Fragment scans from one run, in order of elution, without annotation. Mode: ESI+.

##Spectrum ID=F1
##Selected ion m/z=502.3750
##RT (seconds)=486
Mz 99.079; abundance 7
Mz 101.095; abundance 16
Mz 115.076; abundance 18
Mz 115.112; abundance 69
Mz 116.114; abundance 10
Mz 117.065; abundance 6
Mz 117.092; abundance 100
Mz 118.095; abundance 10
Mz 135.099; abundance 14
Mz 157.123; abundance 7
Mz 159.140; abundance 8
Mz 173.152; abundance 49
Mz 173.192; abundance 7
Mz 174.158; abundance 8
Mz 175.132; abundance 65
Mz 176.141; abundance 12
Mz 233.174; abundance 38
Mz 234.179; abundance 11
Mz 291.222; abundance 9
Mz 291.718; abundance 7
Mz 292.219; abundance 10
Mz 349.255; abundance 13
Mz 351.271; abundance 9
Mz 366.154; abundance 8
Mz 367.270; abundance 6
Mz 406.360; abundance 6
Mz 465.336; abundance 9
Mz 490.324; abundance 8
$$$$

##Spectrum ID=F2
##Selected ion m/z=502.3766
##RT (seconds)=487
Mz 101.097; abundance 4
Mz 115.076; abundance 6
Mz 115.112; abundance 47
Mz 116.114; abundance 5
Mz 117.092; abundance 100
Mz 118.095; abundance 4
Mz 173.153; abundance 37
Mz 175.133; abundance 56
Mz 176.136; abundance 5
Mz 233.175; abundance 33
Mz 234.179; abundance 6
Mz 291.216; abundance 10
$$$$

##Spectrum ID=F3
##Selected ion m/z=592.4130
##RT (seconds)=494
Mz 81.031; abundance 22
Mz 99.081; abundance 59
Mz 100.082; abundance 8
Mz 101.096; abundance 15
Mz 115.074; abundance 22
Mz 117.091; abundance 46
Mz 118.092; abundance 10
Mz 157.121; abundance 100
Mz 158.125; abundance 11
Mz 175.132; abundance 41
Mz 206.139; abundance 24
Mz 215.164; abundance 32
Mz 233.174; abundance 37
Mz 234.177; abundance 8
Mz 273.206; abundance 11
Mz 274.220; abundance 9
Mz 290.729; abundance 8
Mz 291.218; abundance 20
Mz 309.220; abundance 10
Mz 331.248; abundance 11
Mz 349.261; abundance 12
Mz 389.290; abundance 9
Mz 406.317; abundance 8
Mz 407.301; abundance 8
Mz 411.269; abundance 8
Mz 429.282; abundance 21
Mz 465.345; abundance 9
Mz 469.321; abundance 9
$$$$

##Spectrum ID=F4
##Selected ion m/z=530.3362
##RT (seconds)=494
Mz 99.077; abundance 34
Mz 115.077; abundance 27
Mz 115.112; abundance 65
Mz 117.092; abundance 96
Mz 117.122; abundance 33
Mz 125.096; abundance 20
Mz 135.098; abundance 25
Mz 159.136; abundance 23
Mz 164.989; abundance 19
Mz 173.156; abundance 39
Mz 174.134; abundance 20
Mz 174.154; abundance 18
Mz 175.128; abundance 100
Mz 179.070; abundance 24
Mz 188.997; abundance 24
Mz 193.019; abundance 19
Mz 199.024; abundance 21
Mz 233.173; abundance 70
Mz 247.052; abundance 23
Mz 259.253; abundance 24
Mz 289.230; abundance 21
Mz 290.098; abundance 24
Mz 307.102; abundance 41
Mz 310.238; abundance 18
Mz 482.239; abundance 19
Mz 483.241; abundance 21
Mz 521.246; abundance 26
Mz 530.344; abundance 51
$$$$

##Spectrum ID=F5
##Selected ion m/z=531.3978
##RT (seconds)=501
Mz 99.081; abundance 4
Mz 101.097; abundance 7
Mz 115.076; abundance 8
Mz 115.112; abundance 57
Mz 117.091; abundance 100
Mz 118.094; abundance 5
Mz 173.154; abundance 47
Mz 175.133; abundance 53
Mz 176.136; abundance 6
Mz 233.175; abundance 30
Mz 291.217; abundance 7
$$$$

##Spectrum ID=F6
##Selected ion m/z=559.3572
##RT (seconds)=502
Mz 99.084; abundance 20
Mz 115.112; abundance 100
Mz 117.093; abundance 53
Mz 161.030; abundance 36
Mz 173.154; abundance 80
Mz 174.071; abundance 30
Mz 175.134; abundance 28
Mz 189.005; abundance 30
Mz 209.014; abundance 20
Mz 231.193; abundance 60
Mz 233.173; abundance 23
Mz 242.115; abundance 22
Mz 247.049; abundance 28
Mz 249.058; abundance 54
Mz 253.068; abundance 20
Mz 267.054; abundance 20
Mz 280.187; abundance 20
Mz 305.093; abundance 35
Mz 306.091; abundance 37
Mz 307.100; abundance 28
Mz 310.076; abundance 20
Mz 363.139; abundance 27
Mz 365.144; abundance 23
Mz 423.194; abundance 49
Mz 539.272; abundance 20
Mz 541.317; abundance 23
Mz 542.267; abundance 20
Mz 559.360; abundance 80
$$$$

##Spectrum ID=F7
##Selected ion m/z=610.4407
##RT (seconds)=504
Mz 87.043; abundance 29
Mz 99.081; abundance 47
Mz 101.095; abundance 21
Mz 115.078; abundance 19
Mz 117.090; abundance 100
Mz 118.094; abundance 47
Mz 119.113; abundance 31
Mz 132.098; abundance 16
Mz 157.121; abundance 30
Mz 158.132; abundance 21
Mz 173.161; abundance 21
Mz 175.137; abundance 44
Mz 215.161; abundance 41
Mz 233.175; abundance 19
Mz 233.212; abundance 29
Mz 234.098; abundance 17
Mz 291.219; abundance 19
Mz 313.187; abundance 16
Mz 349.250; abundance 19
Mz 350.263; abundance 16
Mz 407.295; abundance 15
Mz 422.100; abundance 16
Mz 425.368; abundance 15
Mz 439.351; abundance 17
Mz 458.114; abundance 15
Mz 471.224; abundance 16
Mz 523.370; abundance 17
Mz 541.400; abundance 18
$$$$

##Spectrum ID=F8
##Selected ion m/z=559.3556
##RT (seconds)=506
Mz 77.061; abundance 17
Mz 101.093; abundance 16
Mz 115.111; abundance 100
Mz 117.092; abundance 91
Mz 157.117; abundance 15
Mz 160.137; abundance 20
Mz 173.133; abundance 15
Mz 173.155; abundance 89
Mz 174.159; abundance 18
Mz 175.132; abundance 47
Mz 175.154; abundance 16
Mz 176.138; abundance 25
Mz 231.055; abundance 15
Mz 231.198; abundance 20
Mz 233.177; abundance 75
Mz 234.182; abundance 15
Mz 239.137; abundance 17
Mz 247.050; abundance 18
Mz 249.057; abundance 20
Mz 291.095; abundance 19
Mz 307.095; abundance 17
Mz 307.241; abundance 15
Mz 338.145; abundance 18
Mz 348.283; abundance 22
Mz 362.143; abundance 20
Mz 367.263; abundance 20
Mz 499.208; abundance 21
Mz 557.429; abundance 30
$$$$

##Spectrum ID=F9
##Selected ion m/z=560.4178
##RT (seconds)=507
Mz 101.096; abundance 21
Mz 115.075; abundance 16
Mz 115.111; abundance 60
Mz 116.079; abundance 5
Mz 116.114; abundance 8
Mz 117.090; abundance 100
Mz 118.093; abundance 7
Mz 157.122; abundance 6
Mz 159.138; abundance 5
Mz 173.116; abundance 5
Mz 173.153; abundance 55
Mz 174.155; abundance 5
Mz 175.133; abundance 58
Mz 176.134; abundance 6
Mz 215.159; abundance 4
Mz 231.191; abundance 5
Mz 233.174; abundance 32
Mz 234.176; abundance 14
Mz 249.063; abundance 4
Mz 291.216; abundance 16
Mz 349.258; abundance 12
Mz 350.269; abundance 6
Mz 407.297; abundance 5
Mz 425.307; abundance 4
$$$$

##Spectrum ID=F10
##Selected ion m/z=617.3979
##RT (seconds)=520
Mz 99.077; abundance 21
Mz 101.095; abundance 32
Mz 115.074; abundance 33
Mz 115.110; abundance 73
Mz 117.090; abundance 67
Mz 135.102; abundance 18
Mz 158.960; abundance 22
Mz 173.151; abundance 100
Mz 174.154; abundance 18
Mz 175.131; abundance 51
Mz 176.148; abundance 21
Mz 188.043; abundance 20
Mz 210.010; abundance 19
Mz 231.202; abundance 38
Mz 233.183; abundance 43
Mz 247.044; abundance 20
Mz 251.188; abundance 25
Mz 271.122; abundance 24
Mz 291.219; abundance 53
Mz 307.097; abundance 19
Mz 309.217; abundance 19
Mz 347.147; abundance 19
Mz 365.146; abundance 27
Mz 423.079; abundance 21
Mz 423.341; abundance 19
Mz 481.233; abundance 23
Mz 521.445; abundance 21
Mz 617.401; abundance 94
$$$$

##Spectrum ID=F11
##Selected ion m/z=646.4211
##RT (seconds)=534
Mz 101.094; abundance 47
Mz 115.077; abundance 26
Mz 115.112; abundance 53
Mz 117.091; abundance 96
Mz 118.100; abundance 20
Mz 173.154; abundance 100
Mz 176.135; abundance 20
Mz 192.021; abundance 20
Mz 203.173; abundance 18
Mz 207.024; abundance 17
Mz 224.167; abundance 24
Mz 231.193; abundance 30
Mz 232.201; abundance 33
Mz 233.174; abundance 51
Mz 249.205; abundance 19
Mz 251.064; abundance 29
Mz 261.068; abundance 17
Mz 265.064; abundance 19
Mz 289.097; abundance 22
Mz 289.237; abundance 18
Mz 309.099; abundance 25
Mz 348.128; abundance 24
Mz 349.246; abundance 19
Mz 438.213; abundance 20
Mz 581.419; abundance 28
Mz 642.945; abundance 20
Mz 643.459; abundance 17
Mz 646.424; abundance 48
$$$$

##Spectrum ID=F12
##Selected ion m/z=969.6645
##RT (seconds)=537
Mz 157.088; abundance 32
Mz 185.193; abundance 25
Mz 231.195; abundance 44
Mz 257.171; abundance 22
Mz 429.086; abundance 20
Mz 433.931; abundance 20
Mz 470.315; abundance 27
Mz 509.601; abundance 21
Mz 512.351; abundance 30
Mz 521.274; abundance 20
Mz 529.415; abundance 26
Mz 629.261; abundance 27
Mz 639.433; abundance 30
Mz 639.942; abundance 22
Mz 640.441; abundance 38
Mz 641.393; abundance 20
Mz 642.463; abundance 30
Mz 664.531; abundance 30
Mz 668.979; abundance 21
Mz 669.456; abundance 23
Mz 669.958; abundance 20
Mz 685.418; abundance 19
Mz 730.925; abundance 26
Mz 736.443; abundance 19
Mz 798.648; abundance 21
Mz 800.377; abundance 24
Mz 966.727; abundance 32
Mz 967.683; abundance 100
$$$$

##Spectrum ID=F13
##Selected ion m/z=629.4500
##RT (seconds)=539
Mz 81.031; abundance 19
Mz 101.097; abundance 12
Mz 115.111; abundance 53
Mz 117.092; abundance 85
Mz 159.133; abundance 12
Mz 173.153; abundance 100
Mz 174.158; abundance 21
Mz 175.133; abundance 63
Mz 193.138; abundance 18
Mz 231.157; abundance 11
Mz 231.197; abundance 18
Mz 232.197; abundance 10
Mz 233.173; abundance 34
Mz 249.204; abundance 12
Mz 250.212; abundance 14
Mz 270.222; abundance 9
Mz 289.226; abundance 14
Mz 291.218; abundance 24
Mz 307.246; abundance 15
Mz 309.231; abundance 9
Mz 310.229; abundance 9
Mz 331.210; abundance 11
Mz 347.266; abundance 15
Mz 365.298; abundance 10
Mz 407.303; abundance 11
Mz 429.279; abundance 10
Mz 445.323; abundance 11
Mz 463.366; abundance 10
$$$$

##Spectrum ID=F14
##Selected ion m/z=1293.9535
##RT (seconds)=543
Mz 97.101; abundance 5
Mz 115.112; abundance 47
Mz 117.091; abundance 18
Mz 159.136; abundance 6
Mz 173.118; abundance 7
Mz 173.153; abundance 100
Mz 174.156; abundance 13
Mz 175.133; abundance 9
Mz 191.162; abundance 7
Mz 231.194; abundance 38
Mz 233.174; abundance 5
Mz 249.207; abundance 14
Mz 289.237; abundance 25
Mz 291.216; abundance 7
Mz 307.247; abundance 7
Mz 309.231; abundance 5
Mz 347.280; abundance 10
Mz 365.290; abundance 9
Mz 407.300; abundance 7
Mz 423.332; abundance 5
Mz 424.342; abundance 5
Mz 465.345; abundance 6
Mz 521.414; abundance 5
Mz 581.428; abundance 5
Mz 831.612; abundance 5
Mz 887.669; abundance 4
Mz 1293.966; abundance 14
$$$$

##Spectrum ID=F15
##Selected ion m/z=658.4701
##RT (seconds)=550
Mz 101.099; abundance 22
Mz 115.076; abundance 23
Mz 115.113; abundance 100
Mz 117.090; abundance 56
Mz 173.153; abundance 90
Mz 174.157; abundance 32
Mz 175.131; abundance 56
Mz 176.135; abundance 19
Mz 189.150; abundance 17
Mz 214.152; abundance 18
Mz 231.199; abundance 15
Mz 233.180; abundance 24
Mz 234.178; abundance 26
Mz 243.189; abundance 19
Mz 244.162; abundance 17
Mz 291.217; abundance 23
Mz 292.212; abundance 19
Mz 307.242; abundance 16
Mz 347.283; abundance 15
Mz 365.201; abundance 16
Mz 425.307; abundance 20
Mz 445.299; abundance 15
Mz 464.372; abundance 15
Mz 479.291; abundance 15
Mz 545.377; abundance 17
Mz 558.423; abundance 15
Mz 559.374; abundance 18
Mz 656.611; abundance 20
$$$$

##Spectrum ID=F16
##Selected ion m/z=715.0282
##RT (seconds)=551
Mz 97.100; abundance 32
Mz 99.079; abundance 27
Mz 101.094; abundance 36
Mz 115.112; abundance 56
Mz 173.153; abundance 100
Mz 174.158; abundance 45
Mz 175.161; abundance 32
Mz 191.161; abundance 42
Mz 193.017; abundance 31
Mz 231.195; abundance 37
Mz 233.176; abundance 50
Mz 249.069; abundance 25
Mz 251.198; abundance 25
Mz 270.221; abundance 27
Mz 289.237; abundance 25
Mz 291.204; abundance 26
Mz 292.242; abundance 25
Mz 302.219; abundance 25
Mz 330.231; abundance 35
Mz 347.125; abundance 28
Mz 347.307; abundance 37
Mz 365.290; abundance 25
Mz 366.300; abundance 25
Mz 390.244; abundance 25
Mz 502.347; abundance 26
Mz 621.440; abundance 31
Mz 705.499; abundance 27
Mz 706.450; abundance 31
$$$$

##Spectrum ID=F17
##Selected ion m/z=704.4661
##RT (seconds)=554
Mz 99.080; abundance 19
Mz 115.112; abundance 54
Mz 117.092; abundance 100
Mz 118.094; abundance 22
Mz 172.967; abundance 22
Mz 173.154; abundance 74
Mz 174.155; abundance 19
Mz 175.133; abundance 81
Mz 231.196; abundance 33
Mz 231.219; abundance 21
Mz 232.174; abundance 19
Mz 232.208; abundance 22
Mz 233.173; abundance 66
Mz 247.047; abundance 31
Mz 249.036; abundance 34
Mz 291.205; abundance 20
Mz 294.120; abundance 20
Mz 307.120; abundance 34
Mz 309.228; abundance 20
Mz 347.125; abundance 24
Mz 347.284; abundance 28
Mz 425.306; abundance 19
Mz 539.274; abundance 19
Mz 595.290; abundance 20
Mz 700.490; abundance 32
Mz 701.009; abundance 21
Mz 701.500; abundance 41
Mz 704.469; abundance 46
$$$$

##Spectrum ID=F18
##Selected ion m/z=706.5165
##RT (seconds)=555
Mz 101.100; abundance 22
Mz 115.078; abundance 20
Mz 115.111; abundance 100
Mz 117.088; abundance 86
Mz 142.982; abundance 20
Mz 157.122; abundance 37
Mz 173.117; abundance 21
Mz 173.153; abundance 67
Mz 175.132; abundance 58
Mz 231.195; abundance 54
Mz 233.174; abundance 67
Mz 241.115; abundance 20
Mz 247.049; abundance 46
Mz 249.203; abundance 21
Mz 290.233; abundance 22
Mz 291.092; abundance 20
Mz 291.219; abundance 26
Mz 307.101; abundance 26
Mz 310.233; abundance 20
Mz 365.283; abundance 24
Mz 407.302; abundance 25
Mz 523.379; abundance 20
Mz 539.285; abundance 24
Mz 582.459; abundance 20
Mz 639.480; abundance 21
Mz 703.989; abundance 48
Mz 704.460; abundance 58
Mz 704.962; abundance 33
$$$$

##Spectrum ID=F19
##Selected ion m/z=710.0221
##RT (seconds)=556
Mz 101.097; abundance 16
Mz 115.112; abundance 61
Mz 116.116; abundance 22
Mz 117.092; abundance 100
Mz 118.074; abundance 17
Mz 173.154; abundance 75
Mz 174.161; abundance 41
Mz 175.132; abundance 66
Mz 203.164; abundance 17
Mz 231.192; abundance 80
Mz 233.171; abundance 49
Mz 289.250; abundance 24
Mz 291.215; abundance 22
Mz 292.202; abundance 22
Mz 292.226; abundance 16
Mz 298.742; abundance 18
Mz 349.254; abundance 20
Mz 352.279; abundance 16
Mz 371.235; abundance 22
Mz 465.320; abundance 16
Mz 654.525; abundance 16
Mz 705.703; abundance 17
Mz 705.968; abundance 16
Mz 706.470; abundance 49
Mz 706.972; abundance 35
Mz 707.556; abundance 17
Mz 707.976; abundance 16
Mz 710.030; abundance 22
$$$$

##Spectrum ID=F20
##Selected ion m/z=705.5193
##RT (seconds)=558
Mz 97.069; abundance 11
Mz 100.110; abundance 7
Mz 101.096; abundance 14
Mz 115.076; abundance 25
Mz 115.111; abundance 66
Mz 116.112; abundance 11
Mz 117.091; abundance 70
Mz 155.109; abundance 7
Mz 173.154; abundance 100
Mz 175.132; abundance 62
Mz 176.141; abundance 15
Mz 231.195; abundance 19
Mz 233.179; abundance 40
Mz 234.174; abundance 11
Mz 249.197; abundance 7
Mz 281.185; abundance 8
Mz 289.236; abundance 10
Mz 291.215; abundance 27
Mz 309.226; abundance 9
Mz 349.256; abundance 13
Mz 407.294; abundance 11
Mz 424.821; abundance 8
Mz 425.318; abundance 11
Mz 465.340; abundance 13
Mz 481.221; abundance 8
Mz 523.383; abundance 10
Mz 701.993; abundance 8
Mz 703.999; abundance 12
$$$$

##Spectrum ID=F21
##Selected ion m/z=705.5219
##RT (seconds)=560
Mz 99.081; abundance 6
Mz 101.096; abundance 17
Mz 115.073; abundance 11
Mz 115.111; abundance 80
Mz 116.116; abundance 4
Mz 117.091; abundance 94
Mz 118.094; abundance 4
Mz 157.121; abundance 10
Mz 159.137; abundance 6
Mz 173.118; abundance 5
Mz 173.153; abundance 100
Mz 174.156; abundance 15
Mz 175.132; abundance 64
Mz 176.137; abundance 5
Mz 191.162; abundance 4
Mz 231.195; abundance 19
Mz 232.199; abundance 6
Mz 233.173; abundance 60
Mz 234.176; abundance 6
Mz 251.182; abundance 6
Mz 291.214; abundance 28
Mz 292.221; abundance 6
Mz 349.259; abundance 11
Mz 350.261; abundance 6
Mz 367.266; abundance 5
Mz 407.300; abundance 7
Mz 465.337; abundance 7
Mz 523.378; abundance 4
$$$$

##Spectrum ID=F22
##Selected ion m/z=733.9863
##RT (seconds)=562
Mz 115.109; abundance 50
Mz 116.115; abundance 25
Mz 117.093; abundance 55
Mz 118.098; abundance 22
Mz 135.100; abundance 25
Mz 159.140; abundance 25
Mz 173.153; abundance 100
Mz 174.154; abundance 39
Mz 175.031; abundance 26
Mz 175.132; abundance 88
Mz 207.031; abundance 27
Mz 208.024; abundance 31
Mz 231.052; abundance 26
Mz 231.193; abundance 66
Mz 233.176; abundance 86
Mz 234.176; abundance 25
Mz 249.051; abundance 25
Mz 291.216; abundance 23
Mz 308.111; abundance 25
Mz 465.323; abundance 31
Mz 521.417; abundance 23
Mz 524.386; abundance 26
Mz 541.386; abundance 26
Mz 561.357; abundance 23
Mz 599.320; abundance 25
Mz 725.488; abundance 23
Mz 729.059; abundance 30
Mz 733.991; abundance 83
$$$$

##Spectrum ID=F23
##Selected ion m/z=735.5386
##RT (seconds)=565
Mz 115.113; abundance 72
Mz 117.091; abundance 53
Mz 160.974; abundance 34
Mz 173.153; abundance 72
Mz 174.121; abundance 33
Mz 174.147; abundance 29
Mz 175.133; abundance 100
Mz 189.005; abundance 29
Mz 191.166; abundance 38
Mz 207.014; abundance 38
Mz 209.029; abundance 45
Mz 233.173; abundance 52
Mz 265.057; abundance 28
Mz 291.205; abundance 36
Mz 305.092; abundance 30
Mz 307.245; abundance 31
Mz 309.221; abundance 33
Mz 349.255; abundance 40
Mz 408.173; abundance 29
Mz 466.872; abundance 29
Mz 523.384; abundance 42
Mz 728.060; abundance 29
Mz 732.532; abundance 28
Mz 733.029; abundance 58
Mz 733.093; abundance 29
Mz 733.488; abundance 33
Mz 733.986; abundance 52
Mz 734.032; abundance 46
$$$$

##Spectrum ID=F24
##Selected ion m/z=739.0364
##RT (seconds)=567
Mz 115.077; abundance 24
Mz 115.111; abundance 58
Mz 117.090; abundance 79
Mz 135.100; abundance 26
Mz 160.139; abundance 22
Mz 173.154; abundance 100
Mz 174.158; abundance 34
Mz 175.131; abundance 22
Mz 175.138; abundance 40
Mz 195.010; abundance 25
Mz 231.194; abundance 42
Mz 233.175; abundance 28
Mz 289.235; abundance 22
Mz 291.212; abundance 45
Mz 307.294; abundance 22
Mz 308.111; abundance 25
Mz 367.236; abundance 25
Mz 448.329; abundance 25
Mz 465.333; abundance 22
Mz 466.322; abundance 31
Mz 481.377; abundance 22
Mz 483.350; abundance 32
Mz 735.493; abundance 98
Mz 736.000; abundance 54
Mz 736.508; abundance 30
Mz 736.999; abundance 32
Mz 737.069; abundance 38
Mz 739.042; abundance 67
$$$$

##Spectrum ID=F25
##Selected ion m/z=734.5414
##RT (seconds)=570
Mz 87.030; abundance 9
Mz 101.096; abundance 34
Mz 115.075; abundance 21
Mz 115.112; abundance 79
Mz 117.091; abundance 76
Mz 118.096; abundance 16
Mz 159.133; abundance 11
Mz 173.154; abundance 100
Mz 174.158; abundance 13
Mz 175.133; abundance 68
Mz 176.135; abundance 17
Mz 189.153; abundance 10
Mz 191.166; abundance 9
Mz 203.155; abundance 11
Mz 231.193; abundance 14
Mz 232.184; abundance 10
Mz 233.173; abundance 54
Mz 235.169; abundance 12
Mz 273.201; abundance 11
Mz 291.216; abundance 43
Mz 293.233; abundance 11
Mz 349.256; abundance 12
Mz 365.292; abundance 9
Mz 407.301; abundance 19
Mz 425.306; abundance 10
Mz 563.388; abundance 9
Mz 652.438; abundance 10
Mz 733.022; abundance 9
$$$$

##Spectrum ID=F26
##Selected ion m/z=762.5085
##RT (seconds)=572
Mz 97.010; abundance 30
Mz 115.114; abundance 30
Mz 117.090; abundance 30
Mz 118.094; abundance 31
Mz 173.118; abundance 30
Mz 173.152; abundance 58
Mz 174.145; abundance 24
Mz 175.133; abundance 73
Mz 189.001; abundance 24
Mz 192.004; abundance 25
Mz 231.155; abundance 29
Mz 232.207; abundance 28
Mz 249.056; abundance 24
Mz 250.075; abundance 31
Mz 251.056; abundance 24
Mz 291.238; abundance 27
Mz 306.063; abundance 27
Mz 405.332; abundance 25
Mz 463.222; abundance 28
Mz 676.466; abundance 25
Mz 728.044; abundance 29
Mz 757.010; abundance 25
Mz 758.533; abundance 71
Mz 759.031; abundance 100
Mz 759.390; abundance 35
Mz 759.466; abundance 25
Mz 759.526; abundance 53
Mz 762.509; abundance 41
$$$$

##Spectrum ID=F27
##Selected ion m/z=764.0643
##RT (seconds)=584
Mz 99.079; abundance 6
Mz 101.096; abundance 15
Mz 115.075; abundance 17
Mz 115.113; abundance 59
Mz 116.115; abundance 11
Mz 117.091; abundance 100
Mz 118.094; abundance 9
Mz 135.105; abundance 7
Mz 159.136; abundance 9
Mz 173.123; abundance 10
Mz 173.152; abundance 89
Mz 174.157; abundance 7
Mz 175.132; abundance 66
Mz 191.170; abundance 6
Mz 203.163; abundance 11
Mz 231.195; abundance 27
Mz 233.176; abundance 63
Mz 234.173; abundance 8
Mz 251.185; abundance 6
Mz 289.235; abundance 7
Mz 291.215; abundance 35
Mz 292.224; abundance 8
Mz 349.259; abundance 8
Mz 407.299; abundance 14
Mz 465.347; abundance 8
Mz 483.355; abundance 8
Mz 581.440; abundance 10
Mz 639.471; abundance 6
$$$$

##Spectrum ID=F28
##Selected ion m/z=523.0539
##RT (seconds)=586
Mz 81.029; abundance 22
Mz 99.081; abundance 15
Mz 101.099; abundance 32
Mz 108.088; abundance 26
Mz 115.072; abundance 28
Mz 115.109; abundance 25
Mz 117.091; abundance 100
Mz 159.156; abundance 16
Mz 173.158; abundance 16
Mz 175.132; abundance 47
Mz 230.076; abundance 15
Mz 231.161; abundance 22
Mz 231.195; abundance 20
Mz 233.176; abundance 18
Mz 233.986; abundance 13
Mz 274.167; abundance 23
Mz 291.218; abundance 26
Mz 292.225; abundance 17
Mz 301.714; abundance 29
Mz 367.259; abundance 20
Mz 368.271; abundance 21
Mz 369.216; abundance 14
Mz 371.243; abundance 15
Mz 388.295; abundance 24
Mz 389.182; abundance 14
Mz 390.263; abundance 18
Mz 407.297; abundance 15
Mz 485.283; abundance 18
$$$$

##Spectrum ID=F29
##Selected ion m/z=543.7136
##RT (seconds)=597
Mz 81.032; abundance 31
Mz 99.049; abundance 26
Mz 101.099; abundance 26
Mz 115.073; abundance 32
Mz 115.112; abundance 90
Mz 117.091; abundance 65
Mz 173.153; abundance 51
Mz 174.157; abundance 25
Mz 175.135; abundance 28
Mz 176.135; abundance 35
Mz 191.180; abundance 27
Mz 197.116; abundance 27
Mz 200.959; abundance 28
Mz 214.159; abundance 34
Mz 231.198; abundance 48
Mz 233.175; abundance 100
Mz 243.146; abundance 33
Mz 249.203; abundance 26
Mz 251.180; abundance 31
Mz 257.173; abundance 30
Mz 307.237; abundance 25
Mz 347.279; abundance 35
Mz 371.234; abundance 73
Mz 380.261; abundance 31
Mz 387.277; abundance 25
Mz 427.301; abundance 34
Mz 504.381; abundance 27
Mz 524.872; abundance 27
$$$$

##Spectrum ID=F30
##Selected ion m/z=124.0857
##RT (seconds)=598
Mz 93.957; abundance 6
Mz 124.087; abundance 100
$$$$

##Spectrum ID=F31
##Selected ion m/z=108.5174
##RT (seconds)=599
Mz 74.940; abundance 32
Mz 87.004; abundance 36
Mz 88.004; abundance 45
Mz 89.009; abundance 51
Mz 89.970; abundance 33
Mz 90.948; abundance 71
Mz 92.950; abundance 59
Mz 97.010; abundance 62
Mz 98.014; abundance 100
Mz 99.996; abundance 53
Mz 100.955; abundance 25
Mz 106.017; abundance 56
$$$$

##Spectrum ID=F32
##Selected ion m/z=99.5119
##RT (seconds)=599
Mz 79.019; abundance 100
Mz 79.998; abundance 51
Mz 84.995; abundance 43
Mz 88.009; abundance 40
Mz 88.022; abundance 82
Mz 89.003; abundance 64
Mz 97.008; abundance 57
Mz 97.029; abundance 54
Mz 98.012; abundance 58
$$$$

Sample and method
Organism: Homo sapiens
Instrument: maXis
Clinical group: healthy
Method: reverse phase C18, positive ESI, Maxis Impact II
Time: Week 3
Material: skin swab, armpit
Project: Lululemon clothes study
MassIVE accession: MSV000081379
